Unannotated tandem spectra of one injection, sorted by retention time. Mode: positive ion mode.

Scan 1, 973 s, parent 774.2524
msms <- data.frame(productMz = c(89.972, 91.057, 149.045, 221.086, 223.065, 225.044, 227.024, 268.980, 281.053, 283.031, 285.010, 299.061, 341.019, 355.070, 359.029, 593.854),
  rel = c(48, 304, 270, 92, 151, 237, 92, 248, 282, 109, 1000, 515, 278, 698, 688, 103))

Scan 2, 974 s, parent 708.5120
msms <- data.frame(productMz = c(89.060, 383.140, 439.203, 495.265, 551.327, 607.390),
  rel = c(64, 52, 276, 1000, 363, 50))

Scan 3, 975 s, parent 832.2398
msms <- data.frame(productMz = c(91.057, 149.045, 150.045, 167.055, 221.085, 222.085, 225.043, 226.043, 227.022, 239.095, 240.096, 268.979, 269.977, 281.051, 282.052, 283.031, 285.010, 286.010, 299.062, 300.062, 327.966, 339.038, 341.017, 342.020, 344.976, 345.975, 355.070, 356.071, 359.028, 360.029, 400.984, 401.984, 415.036, 416.036, 418.995, 419.996),
  rel = c(272, 653, 128, 269, 534, 141, 349, 101, 78, 504, 208, 220, 83, 411, 207, 96, 807, 307, 1000, 406, 55, 62, 131, 63, 305, 154, 625, 479, 323, 271, 73, 80, 95, 87, 159, 107))

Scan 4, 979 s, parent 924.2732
msms <- data.frame(productMz = c(114.074, 149.046, 167.056, 221.083, 223.065, 225.045, 227.024, 239.098, 268.980, 281.053, 283.033, 285.012, 287.010, 299.064, 299.095, 303.020, 324.990, 341.020, 344.980, 355.072, 355.116, 356.073, 357.072, 359.031, 360.027, 429.092, 490.895),
  rel = c(51, 333, 113, 55, 153, 288, 123, 56, 260, 306, 59, 1000, 53, 654, 53, 106, 73, 293, 67, 747, 50, 75, 49, 803, 70, 49, 50))

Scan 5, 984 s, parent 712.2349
msms <- data.frame(productMz = c(91.059, 114.075, 149.046, 167.058, 223.067, 225.047, 227.025, 268.983, 281.054, 283.034, 285.015, 299.067, 303.025, 341.027, 343.001, 355.075, 359.034),
  rel = c(420, 114, 95, 172, 312, 335, 52, 241, 56, 70, 788, 1000, 102, 55, 70, 744, 706))

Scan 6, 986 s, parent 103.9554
msms <- data.frame(productMz = c(58.065, 59.073, 60.081, 62.929),
  rel = c(208, 60, 1000, 338))

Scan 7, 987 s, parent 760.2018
msms <- data.frame(productMz = c(91.057, 114.073, 149.045, 167.055, 223.064, 225.043, 227.022, 268.978, 281.051, 283.030, 285.010, 299.062, 303.021, 341.018, 355.069, 359.027, 429.089),
  rel = c(193, 48, 104, 52, 487, 626, 153, 236, 444, 70, 876, 1000, 73, 121, 770, 356, 52))

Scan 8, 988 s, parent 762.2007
msms <- data.frame(productMz = c(91.057, 93.054, 114.073, 149.045, 167.055, 223.064, 224.064, 225.043, 225.062, 226.044, 227.022, 227.042, 228.023, 229.020, 268.979, 269.979, 270.977, 281.052, 282.052, 283.049, 285.010, 286.010, 287.008, 299.062, 300.063, 301.060, 303.022, 341.019, 342.018, 343.016, 355.070, 356.070, 357.068, 359.029, 360.029, 361.026),
  rel = c(332, 43, 51, 143, 74, 720, 168, 704, 100, 180, 172, 117, 55, 42, 236, 109, 123, 569, 185, 190, 947, 367, 484, 1000, 404, 589, 70, 123, 63, 88, 603, 287, 536, 270, 162, 266))

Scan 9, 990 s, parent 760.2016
msms <- data.frame(productMz = c(89.059, 91.057, 114.073, 149.045, 167.055, 223.064, 225.043, 227.022, 268.978, 281.051, 283.031, 285.010, 299.062, 303.020, 341.017, 355.069, 359.028),
  rel = c(43, 181, 44, 98, 45, 533, 582, 177, 237, 489, 79, 833, 1000, 80, 151, 762, 416))

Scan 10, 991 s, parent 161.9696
msms <- data.frame(productMz = c(80.001, 146.097, 147.088, 147.104, 160.113),
  rel = c(462, 692, 788, 1000, 519))

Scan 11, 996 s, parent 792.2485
msms <- data.frame(productMz = c(91.057, 149.045, 223.063, 225.043, 237.080, 238.080, 239.077, 268.977, 281.053, 282.050, 283.051, 285.010, 286.013, 287.008, 299.061, 300.063, 301.060, 308.920, 341.016, 343.015, 355.069, 356.070, 357.068, 359.029, 360.028, 361.026, 490.990),
  rel = c(327, 295, 213, 239, 1000, 305, 322, 211, 318, 145, 110, 810, 206, 318, 669, 218, 338, 126, 227, 148, 382, 178, 353, 523, 250, 566, 108))

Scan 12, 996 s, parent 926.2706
msms <- data.frame(productMz = c(114.073, 135.945, 149.045, 167.055, 175.145, 221.084, 222.087, 223.064, 225.043, 227.021, 240.096, 268.978, 269.979, 270.977, 281.052, 282.053, 285.010, 286.011, 287.008, 299.063, 300.062, 301.060, 341.018, 342.020, 343.011, 344.976, 355.070, 356.070, 357.068, 359.028, 360.029, 361.027, 460.951),
  rel = c(78, 56, 556, 277, 66, 210, 72, 137, 387, 129, 77, 215, 86, 120, 277, 121, 1000, 289, 337, 546, 323, 211, 224, 121, 87, 101, 610, 338, 383, 668, 258, 459, 92))

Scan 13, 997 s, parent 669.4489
msms <- data.frame(productMz = c(268.143, 300.962, 407.219, 464.289),
  rel = c(113, 42, 431, 1000))

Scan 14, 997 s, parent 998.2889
msms <- data.frame(productMz = c(114.074, 149.045, 150.045, 167.056, 221.085, 223.063, 225.043, 226.044, 227.022, 237.820, 268.979, 269.977, 281.051, 282.052, 285.010, 286.012, 299.062, 300.062, 324.984, 325.856, 341.018, 342.018, 344.974, 355.070, 356.070, 359.028, 360.029, 661.925, 848.366),
  rel = c(53, 300, 64, 109, 81, 116, 266, 93, 126, 49, 258, 68, 322, 86, 1000, 323, 653, 211, 59, 51, 253, 112, 80, 575, 316, 698, 292, 51, 59))

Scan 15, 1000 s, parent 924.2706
msms <- data.frame(productMz = c(114.073, 149.045, 167.055, 221.085, 223.064, 225.043, 227.022, 239.095, 267.000, 268.978, 281.051, 283.031, 285.010, 299.062, 303.022, 324.988, 341.018, 342.997, 344.976, 355.069, 359.028, 415.034, 418.992, 429.090, 460.950, 534.970),
  rel = c(56, 424, 186, 179, 187, 379, 145, 124, 71, 267, 344, 60, 1000, 707, 75, 93, 353, 81, 104, 807, 847, 50, 68, 47, 74, 52))

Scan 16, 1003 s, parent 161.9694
msms <- data.frame(productMz = c(146.096, 147.087, 147.104),
  rel = c(724, 312, 1000))

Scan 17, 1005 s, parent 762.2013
msms <- data.frame(productMz = c(91.058, 114.074, 136.993, 149.046, 167.057, 179.833, 223.065, 224.065, 225.044, 226.046, 227.022, 227.044, 228.024, 268.981, 270.978, 281.054, 282.053, 283.052, 285.012, 286.013, 287.009, 299.064, 300.063, 301.062, 344.977, 346.977, 355.072, 356.072, 357.070, 359.030, 360.031, 361.028, 415.040, 419.001, 614.233, 742.934),
  rel = c(215, 66, 54, 157, 70, 55, 578, 131, 712, 217, 148, 151, 68, 169, 83, 446, 125, 201, 510, 246, 329, 1000, 276, 413, 76, 86, 430, 191, 299, 267, 152, 235, 68, 70, 66, 66))

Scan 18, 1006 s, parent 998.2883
msms <- data.frame(productMz = c(149.045, 167.055, 221.085, 223.064, 225.043, 227.022, 239.095, 266.999, 268.978, 281.051, 283.031, 285.010, 299.062, 303.020, 324.986, 341.017, 342.996, 344.976, 355.069, 359.028),
  rel = c(306, 112, 59, 135, 255, 85, 52, 46, 279, 298, 58, 1000, 627, 47, 98, 321, 62, 95, 725, 797))

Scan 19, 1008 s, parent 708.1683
msms <- data.frame(productMz = c(89.060, 106.105, 126.970, 156.194, 225.064, 225.195, 287.011, 288.009, 301.064, 303.061, 362.031, 439.210, 495.273, 551.337, 708.177),
  rel = c(56, 42, 41, 52, 51, 41, 75, 44, 65, 63, 72, 212, 1000, 395, 87))

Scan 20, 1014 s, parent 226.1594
msms <- data.frame(productMz = c(57.935, 58.942, 75.945, 84.945, 98.961, 99.969, 114.956, 115.964, 116.972, 117.979, 126.967, 127.975, 139.988, 140.995, 143.959, 161.969, 226.159),
  rel = c(73, 54, 78, 65, 596, 710, 242, 191, 472, 1000, 82, 41, 138, 80, 63, 52, 500))

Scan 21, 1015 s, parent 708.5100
msms <- data.frame(productMz = c(89.061, 133.089, 383.148, 439.213, 495.277, 551.341, 607.406, 708.508),
  rel = c(155, 79, 70, 257, 1000, 382, 71, 110))

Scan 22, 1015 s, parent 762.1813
msms <- data.frame(productMz = c(91.057, 114.074, 146.114, 149.045, 167.055, 221.084, 223.064, 225.043, 227.023, 268.978, 281.051, 285.011, 299.062, 303.021, 326.965, 341.018, 343.700, 344.976, 355.070, 359.028, 400.986, 402.967, 415.038, 418.996, 460.954, 475.002),
  rel = c(508, 67, 49, 735, 282, 71, 480, 489, 142, 179, 209, 857, 561, 57, 62, 116, 51, 1000, 625, 312, 398, 53, 249, 932, 81, 181))

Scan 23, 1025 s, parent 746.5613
msms <- data.frame(productMz = c(87.045, 89.061, 133.088, 177.114),
  rel = c(117, 1000, 423, 44))

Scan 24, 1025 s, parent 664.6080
msms <- data.frame(productMz = c(89.059, 133.085, 177.112, 220.034, 383.137, 384.147, 439.202, 440.206, 495.265, 496.267, 552.328),
  rel = c(999, 602, 83, 78, 163, 156, 382, 578, 296, 1000, 141))

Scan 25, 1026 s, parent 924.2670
msms <- data.frame(productMz = c(114.073, 149.044, 150.045, 167.055, 221.084, 223.063, 225.043, 226.043, 227.022, 239.095, 266.999, 268.978, 269.979, 270.976, 281.051, 282.052, 283.049, 285.010, 286.010, 287.008, 299.062, 300.062, 301.060, 303.020, 324.987, 326.984, 341.018, 342.018, 343.012, 344.978, 355.069, 356.070, 357.068, 359.028, 360.028, 361.026),
  rel = c(62, 360, 45, 145, 69, 200, 299, 77, 97, 50, 53, 279, 75, 91, 298, 111, 77, 1000, 317, 306, 568, 221, 199, 80, 72, 47, 251, 113, 127, 61, 592, 278, 372, 693, 300, 372))

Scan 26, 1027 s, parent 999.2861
msms <- data.frame(productMz = c(114.073, 149.045, 150.044, 167.055, 221.085, 223.064, 225.043, 227.023, 239.095, 268.978, 281.051, 282.053, 285.010, 286.009, 299.062, 300.064, 303.021, 324.986, 341.017, 342.018, 342.999, 344.976, 355.070, 356.070, 359.028, 360.028, 381.344, 416.036, 418.997, 755.751, 832.899),
  rel = c(68, 453, 76, 157, 180, 93, 250, 137, 120, 207, 323, 172, 1000, 340, 521, 256, 85, 113, 338, 181, 96, 275, 676, 330, 965, 448, 70, 84, 131, 86, 76))

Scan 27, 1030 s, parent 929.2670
msms <- data.frame(productMz = c(149.045, 150.045, 151.042, 167.055, 223.063, 225.043, 226.043, 227.041, 268.978, 269.978, 270.976, 281.051, 282.052, 283.049, 285.010, 286.010, 287.008, 288.008, 289.005, 299.062, 300.062, 301.060, 302.060, 342.018, 343.015, 344.014, 355.070, 356.070, 357.068, 358.067, 359.027, 359.067, 360.028, 361.026, 362.026, 363.024),
  rel = c(447, 187, 165, 210, 174, 311, 215, 230, 245, 177, 276, 210, 182, 299, 790, 718, 1000, 453, 202, 504, 403, 666, 306, 185, 261, 184, 382, 469, 738, 538, 354, 226, 437, 833, 539, 320))

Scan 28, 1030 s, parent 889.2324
msms <- data.frame(productMz = c(114.073, 149.045, 167.055, 221.085, 225.043, 227.022, 239.095, 268.979, 281.052, 283.031, 285.010, 291.729, 299.062, 303.019, 308.236, 324.987, 341.019, 344.976, 355.070, 359.028, 360.939, 418.997, 605.615),
  rel = c(81, 683, 286, 389, 569, 160, 312, 167, 324, 55, 740, 56, 721, 81, 54, 200, 380, 193, 194, 1000, 60, 140, 64))

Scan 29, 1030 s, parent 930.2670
msms <- data.frame(productMz = c(149.045, 150.045, 151.042, 223.063, 225.043, 226.043, 227.041, 269.977, 270.976, 271.977, 281.052, 283.049, 284.052, 285.010, 286.011, 287.008, 288.008, 289.006, 299.062, 300.064, 301.060, 302.060, 303.059, 343.017, 344.013, 345.016, 355.069, 356.070, 357.068, 358.069, 359.026, 359.068, 360.029, 361.026, 362.027, 363.025),
  rel = c(504, 137, 186, 221, 245, 163, 273, 138, 297, 142, 138, 354, 146, 657, 492, 1000, 371, 322, 475, 312, 633, 290, 252, 328, 183, 163, 248, 258, 767, 420, 224, 386, 326, 858, 597, 466))

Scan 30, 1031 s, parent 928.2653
msms <- data.frame(productMz = c(114.073, 149.045, 167.055, 168.056, 169.053, 223.064, 225.043, 226.043, 227.022, 227.041, 239.095, 241.092, 268.978, 269.979, 270.976, 285.010, 286.010, 287.008, 288.008, 299.062, 300.062, 301.059, 302.061, 303.020, 303.058, 305.018, 355.069, 356.070, 357.067, 358.067, 359.027, 359.066, 360.028, 361.025, 362.026, 363.023),
  rel = c(127, 206, 426, 98, 125, 198, 323, 129, 93, 162, 121, 80, 207, 119, 198, 799, 508, 767, 193, 713, 518, 719, 193, 95, 112, 100, 435, 383, 654, 223, 631, 83, 514, 1000, 323, 211))

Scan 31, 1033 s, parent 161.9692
msms <- data.frame(productMz = c(63.086, 132.078, 132.949, 146.096, 147.088, 147.104),
  rel = c(293, 350, 382, 1000, 373, 842))

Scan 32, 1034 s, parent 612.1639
msms <- data.frame(productMz = c(89.059, 91.057, 223.064, 225.043, 227.022, 268.978, 281.052, 282.280, 283.282, 285.009, 299.062, 310.311, 311.314, 312.317, 328.340, 355.070, 407.723),
  rel = c(52, 161, 443, 429, 85, 57, 443, 202, 208, 381, 1000, 165, 188, 55, 57, 627, 48))

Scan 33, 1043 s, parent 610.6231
msms <- data.frame(productMz = c(91.057, 114.073, 149.045, 167.055, 221.085, 225.043, 239.095, 268.979, 281.052, 282.280, 285.010, 299.062, 310.311, 344.977, 355.070, 356.070, 400.985, 415.036, 418.996),
  rel = c(227, 47, 338, 214, 275, 73, 589, 289, 117, 73, 1000, 624, 71, 183, 844, 41, 137, 47, 189))

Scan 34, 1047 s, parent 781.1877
msms <- data.frame(productMz = c(91.057, 149.045, 151.042, 223.064, 224.065, 225.043, 225.062, 226.044, 227.041, 270.976, 281.051, 282.053, 283.050, 284.049, 285.011, 286.011, 287.008, 288.008, 289.005, 299.062, 300.063, 301.060, 302.061, 303.057, 343.015, 344.016, 355.070, 356.071, 357.068, 358.068, 359.068, 360.028, 361.027, 362.027, 363.024, 781.187),
  rel = c(473, 308, 197, 192, 168, 212, 156, 173, 230, 193, 150, 187, 245, 140, 364, 412, 678, 309, 216, 333, 361, 561, 330, 169, 212, 175, 171, 274, 615, 486, 228, 213, 521, 441, 234, 1000))

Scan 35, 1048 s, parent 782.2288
msms <- data.frame(productMz = c(88.991, 89.059, 91.057, 111.906, 114.073, 167.055, 223.063, 225.063, 227.040, 270.976, 285.011, 286.011, 287.008, 288.008, 289.006, 299.061, 300.063, 301.060, 302.061, 303.059, 357.067, 358.067, 359.067, 360.024, 361.026, 362.027, 363.025),
  rel = c(119, 132, 572, 143, 311, 217, 247, 362, 429, 265, 233, 337, 915, 243, 317, 301, 430, 1000, 630, 423, 568, 690, 496, 330, 657, 532, 693))

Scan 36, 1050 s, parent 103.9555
msms <- data.frame(productMz = c(58.065, 60.080, 62.929, 69.026),
  rel = c(177, 1000, 290, 54))

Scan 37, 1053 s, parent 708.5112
msms <- data.frame(productMz = c(89.061, 383.147, 439.210, 495.273, 551.337, 607.402),
  rel = c(41, 59, 277, 1000, 289, 44))

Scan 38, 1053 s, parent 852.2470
msms <- data.frame(productMz = c(91.057, 114.073, 149.045, 150.044, 167.056, 221.085, 223.064, 225.043, 239.095, 268.979, 281.051, 285.010, 299.062, 324.990, 334.076, 341.016, 344.980, 355.070, 359.028, 391.812, 460.953, 461.945, 462.948, 686.135),
  rel = c(280, 85, 613, 74, 253, 222, 201, 372, 160, 228, 414, 1000, 754, 131, 87, 233, 132, 547, 746, 82, 214, 80, 245, 87))

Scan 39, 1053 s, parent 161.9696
msms <- data.frame(productMz = c(106.043, 127.018, 146.096, 147.104),
  rel = c(276, 253, 1000, 721))

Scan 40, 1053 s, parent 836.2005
msms <- data.frame(productMz = c(91.057, 114.073, 149.045, 167.055, 221.084, 223.064, 225.043, 227.023, 239.095, 266.998, 268.979, 281.052, 285.010, 299.062, 303.021, 324.989, 326.966, 341.017, 342.997, 344.976, 355.069, 357.065, 359.028, 360.031, 361.028, 400.985, 402.968, 415.035, 418.996, 458.973, 460.952, 475.003, 478.953, 646.251),
  rel = c(487, 108, 1000, 435, 144, 412, 503, 131, 129, 42, 206, 316, 825, 605, 78, 68, 62, 224, 55, 612, 598, 51, 648, 61, 56, 383, 65, 199, 818, 69, 142, 428, 48, 42))

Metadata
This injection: method: Orbitrap ID-X, LC-MS/MS; run type: blank
Title: MZmine-GNPS FBMN-IIMN Workshop Prague 2021 Raw and Processeed Data
Accession: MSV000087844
